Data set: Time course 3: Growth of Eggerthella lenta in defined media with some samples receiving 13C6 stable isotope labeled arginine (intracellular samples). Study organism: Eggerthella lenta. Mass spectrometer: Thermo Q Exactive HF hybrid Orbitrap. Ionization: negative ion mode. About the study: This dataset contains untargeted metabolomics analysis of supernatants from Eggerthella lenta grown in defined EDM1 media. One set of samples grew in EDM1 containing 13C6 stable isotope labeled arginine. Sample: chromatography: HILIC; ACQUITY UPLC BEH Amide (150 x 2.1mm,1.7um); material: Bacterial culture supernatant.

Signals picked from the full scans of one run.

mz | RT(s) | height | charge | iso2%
241.081 | 227 | 2.0e4 | - | -
209.070 | 227 | 1.9e4 | - | -
287.086 | 227 | 1.8e4 | - | -
116.072 | 228 | 1.2e5 | - | -
198.018 | 228 | 1.8e4 | - | -
258.071 | 228 | 1.6e4 | - | -
273.018 | 229 | 1.8e4 | - | -
176.039 | 230 | 1.3e5 | 1 | -
201.802 | 230 | 1.9e4 | - | -
111.020 | 231 | 2.1e5 | - | -
140.986 | 231 | 5.7e4 | - | -
299.866 | 231 | 4.4e4 | - | -
297.869 | 231 | 4.0e4 | - | -
172.947 | 231 | 1.4e4 | - | -
86.000 | 232 | 1.3e5 | - | -
282.841 | 232 | 5.2e4 | - | -
199.805 | 233 | 8.2e4 | - | -
256.822 | 233 | 3.8e4 | - | -
89.009 | 233 | 1.7e4 | - | -
171.832 | 234 | 1.8e4 | - | -
90.028 | 235 | 3.0e4 | - | -
113.009 | 235 | 2.2e4 | - | -
194.856 | 235 | 1.8e4 | - | -
161.026 | 235 | 1.5e4 | - | -
112.040 | 235 | 1.4e4 | - | -
164.035 | 235 | 1.4e4 | - | -
89.041 | 235 | 1.4e4 | - | -
195.811 | 235 | 1.3e5 | - | -
116.921 | 235 | 6.6e4 | - | -
253.827 | 235 | 3.4e4 | - | -
115.021 | 235 | 3.2e4 | - | -
213.890 | 235 | 3.1e4 | - | -
215.886 | 235 | 1.8e4 | - | -
204.932 | 235 | 1.7e4 | - | -
319.828 | 235 | 1.7e4 | - | -
301.863 | 235 | 1.7e4 | - | -
184.966 | 236 | 1.8e4 | - | -
185.022 | 236 | 1.5e4 | - | -
253.000 | 237 | 1.9e4 | - | -
325.941 | 238 | 1.8e4 | - | -
359.878 | 238 | 1.5e4 | - | -
274.909 | 238 | 1.5e4 | - | -
259.816 | 239 | 1.5e5 | - | -
171.947 | 239 | 1.2e5 | - | -
317.830 | 239 | 7.1e4 | - | -
269.990 | 239 | 5.9e4 | - | -
263.890 | 239 | 3.9e4 | - | -
224.827 | 239 | 3.9e4 | - | -
169.834 | 239 | 3.5e4 | - | -
258.819 | 239 | 3.5e4 | - | -
225.037 | 239 | 3.2e4 | - | -
229.953 | 239 | 1.8e4 | - | -
285.964 | 239 | 1.7e4 | - | -
327.860 | 239 | 1.7e4 | - | -
269.845 | 239 | 1.5e4 | - | -
197.808 | 239 | 1.9e5 | - | -
188.949 | 239 | 5.9e4 | - | -
284.938 | 239 | 3.3e4 | - | -
167.837 | 239 | 3.2e4 | - | -
149.045 | 239 | 2.7e4 | - | -
195.051 | 239 | 2.0e4 | - | -
231.871 | 239 | 1.8e4 | - | -
112.980 | 239 | 1.6e4 | - | -
316.833 | 239 | 1.5e4 | - | -
243.968 | 239 | 1.4e4 | - | -
276.034 | 239 | 1.4e4 | - | -
144.030 | 239 | 1.4e4 | - | -
178.920 | 240 | 2.4e4 | - | -
157.012 | 241 | 2.5e4 | - | -
140.035 | 242 | 4.0e4 | - | -
325.185 | 242 | 3.0e4 | - | -
218.013 | 242 | 2.9e4 | - | -
333.839 | 242 | 2.5e4 | - | -
212.017 | 242 | 1.9e4 | - | -
238.858 | 243 | 2.4e4 | - | -
174.002 | 243 | 2.2e4 | - | -
335.836 | 243 | 1.8e4 | - | -
261.814 | 244 | 2.4e4 | - | -
311.169 | 244 | 2.4e4 | - | -
281.009 | 244 | 1.8e4 | - | -
187.098 | 244 | 1.4e4 | - | -
300.920 | 244 | 1.4e4 | - | -
112.963 | 245 | 3.9e4 | - | -
145.051 | 245 | 2.3e4 | - | -
147.066 | 245 | 2.2e4 | - | -
112.981 | 245 | 1.7e4 | - | -
86.000 | 245 | 1.3e5 | - | -
140.986 | 245 | 8.2e4 | - | -
197.963 | 245 | 5.2e4 | - | -
112.990 | 245 | 2.0e4 | - | -
91.019 | 246 | 5.0e4 | - | -
113.007 | 246 | 4.5e4 | - | -
61.997 | 246 | 3.9e4 | - | -
267.875 | 246 | 1.9e4 | - | -
89.040 | 246 | 1.7e4 | - | -
305.216 | 246 | 1.5e4 | - | -
240.856 | 246 | 1.4e4 | - | -
291.200 | 247 | 1.7e4 | - | -
80.917 | 248 | 1.7e5 | - | -
112.988 | 248 | 4.8e4 | - | -
